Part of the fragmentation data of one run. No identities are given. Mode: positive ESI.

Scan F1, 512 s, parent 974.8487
129.074:15 158.966:24 196.169:18 226.950:100 261.237:16 265.130:17 291.267:18 328.355:15 339.352:16 341.848:17 362.930:30 370.294:16 376.302:15 393.216:15 405.930:15 430.919:31 444.277:18 497.336:15 498.909:15 520.403:18 541.802:17 567.931:14 576.220:15 610.499:22 613.489:15 836.657:17 946.080:16 971.668:15

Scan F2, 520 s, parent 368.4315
105.948:50 114.062:53 142.899:32 153.980:44 185.891:46 189.142:57 200.034:26 207.782:57 282.140:65 284.305:14 287.704:8 324.321:100 325.321:44 365.184:42 365.906:24 366.196:28 366.298:68

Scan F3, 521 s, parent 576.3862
109.103:53 119.091:88 121.098:64 149.131:65 158.964:58 170.963:85 177.940:65 187.080:50 226.973:65 240.154:70 261.931:50 268.293:71 284.334:56 296.334:67 322.130:53 349.165:55 352.173:52 441.327:64 447.346:58 450.433:71 505.287:55 546.546:55 573.393:94 573.438:59 574.345:68 574.422:92 574.455:100 576.384:70

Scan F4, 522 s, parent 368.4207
189.219:3 232.942:1 250.968:6 270.872:11 324.206:1 324.314:6 324.353:9 368.423:100

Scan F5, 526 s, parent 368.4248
103.018:6 140.857:4 184.892:8 233.843:6 268.981:5 295.165:8 302.213:8 303.830:7 321.271:5 324.296:6 324.338:7 324.984:5 325.336:6 327.153:3 331.230:10 343.769:9 352.391:7 358.945:10 363.135:4 368.426:100

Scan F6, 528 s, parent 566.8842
113.015:30 131.093:25 133.104:26 141.079:33 143.079:25 146.065:26 157.089:32 158.967:100 169.104:36 178.989:25 182.953:27 185.106:24 226.953:80 227.147:24 227.969:26 230.262:32 252.865:25 263.152:27 282.280:25 298.337:28 325.210:29 399.447:27 426.315:24 447.178:26 533.893:35 534.247:39 564.440:26 564.576:27

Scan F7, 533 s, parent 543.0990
133.074:45 156.144:30 184.973:38 187.130:30 223.063:50 226.949:41 245.225:31 249.136:33 252.888:46 273.118:34 276.934:43 289.214:43 334.229:41 350.832:32 357.139:34 357.846:33 369.204:33 427.955:34 477.295:32 495.276:44 499.387:38 540.363:54 540.440:40 540.751:32 541.140:45 541.353:72 541.431:97 541.470:100

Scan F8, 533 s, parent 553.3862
105.070:9 119.087:11 127.148:11 129.072:9 160.127:8 186.103:10 186.144:11 188.992:9 189.873:9 229.153:9 240.093:9 291.202:10 296.324:10 298.345:16 309.222:9 312.205:9 313.184:10 313.298:9 327.225:9 371.170:12 461.964:10 481.335:12 511.987:9 550.449:9 550.625:100 550.690:15 551.628:81 553.379:16

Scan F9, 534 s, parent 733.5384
107.050:33 135.118:33 161.026:39 226.949:79 281.048:31 293.177:33 301.087:33 303.123:37 328.225:33 329.249:33 362.917:30 366.900:46 383.242:34 392.318:33 431.909:75 454.918:37 475.325:30 499.449:31 640.146:33 661.454:35 663.486:54 663.504:63 665.506:37 676.792:35 695.993:31 696.791:34 730.389:38 733.538:100

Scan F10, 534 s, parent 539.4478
107.081:32 158.969:35 200.943:42 232.904:43 245.845:36 250.154:33 264.253:44 277.228:49 281.048:42 294.933:43 299.299:33 309.194:33 319.939:41 383.857:50 405.270:44 423.103:49 435.279:50 475.191:33 477.482:39 479.256:31 479.718:48 481.379:42 523.256:31 535.484:32 537.343:37 537.392:100 537.441:46 539.451:72

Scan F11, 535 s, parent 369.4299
105.072:10 128.979:6 189.164:9 189.939:9 215.178:4 244.832:10 246.759:9 274.335:3 307.148:5 312.004:2 324.319:16 325.342:7 326.160:8 328.106:3 331.297:9 342.668:7 353.129:12 354.985:7 366.994:6 367.307:9 369.430:100

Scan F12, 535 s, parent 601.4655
158.961:19 172.910:21 180.094:20 201.066:24 202.015:23 205.193:19 226.956:29 255.153:24 263.123:21 305.238:19 309.141:23 334.959:20 339.238:22 362.923:21 401.168:20 412.228:18 413.250:22 431.366:21 441.322:21 507.325:22 532.384:20 537.379:18 545.380:26 553.367:22 554.331:19 560.500:21 583.452:45 601.472:100

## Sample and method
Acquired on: maXis
Study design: Coral-associated Pseudoalteromonas isolate from Montastraea annularis was profiled by mass spectrometry.
Method: maXis instrument
Run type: blank
Data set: Coral microbial isolate PF 2ta6
